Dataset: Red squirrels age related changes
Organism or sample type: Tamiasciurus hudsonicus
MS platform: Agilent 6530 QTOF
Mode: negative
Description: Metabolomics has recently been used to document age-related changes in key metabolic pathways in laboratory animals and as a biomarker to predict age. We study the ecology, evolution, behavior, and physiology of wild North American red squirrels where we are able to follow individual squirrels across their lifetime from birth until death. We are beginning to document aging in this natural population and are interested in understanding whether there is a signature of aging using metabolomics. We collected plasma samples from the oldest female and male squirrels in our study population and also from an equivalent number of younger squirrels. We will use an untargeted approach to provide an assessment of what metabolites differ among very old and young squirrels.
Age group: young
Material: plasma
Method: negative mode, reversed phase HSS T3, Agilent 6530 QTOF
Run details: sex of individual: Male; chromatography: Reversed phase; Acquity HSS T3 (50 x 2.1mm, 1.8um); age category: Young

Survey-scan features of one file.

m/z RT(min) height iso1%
317.211 21.55 1.8e3 -
289.120 21.55 1.2e3 47
775.388 21.56 2.9e3 56
164.926 21.56 2.0e3 -
383.190 21.56 1.7e3 -
146.930 21.56 1.2e3 -
238.932 21.56 1.1e3 -
269.212 21.57 2.7e3 -
410.195 21.57 1.7e3 46
467.294 21.59 1.7e3 33
331.211 21.59 1.2e3 -
377.205 21.59 2.4e3 -
477.322 21.59 2.2e3 -
242.944 21.59 2.1e3 -
243.197 21.59 2.1e3 -
363.217 21.59 1.4e3 -
569.401 21.59 1.3e3 -
423.274 21.59 9.9e2 -
293.211 21.60 2.3e3 18
405.264 21.60 1.9e3 21
375.238 21.60 1.8e3 -
353.230 21.60 1.5e3 -
344.278 21.61 1.3e3 -
310.931 21.61 1.2e3 -
289.123 21.61 1.0e3 -
379.259 21.62 1.1e3 -
555.428 21.64 3.2e3 33
580.288 21.64 4.1e3 30
570.257 21.64 1.4e3 -
648.275 21.64 1.4e3 -
233.860 21.64 1.0e3 -
529.246 21.65 2.2e3 33
173.926 21.66 2.7e3 -
484.304 21.66 2.3e3 -
475.293 21.67 1.7e3 41
586.312 21.68 1.6e3 -
207.836 21.68 1.5e3 -
205.840 21.68 1.4e3 -
584.236 21.69 1.0e3 55
488.258 21.69 4.5e3 37
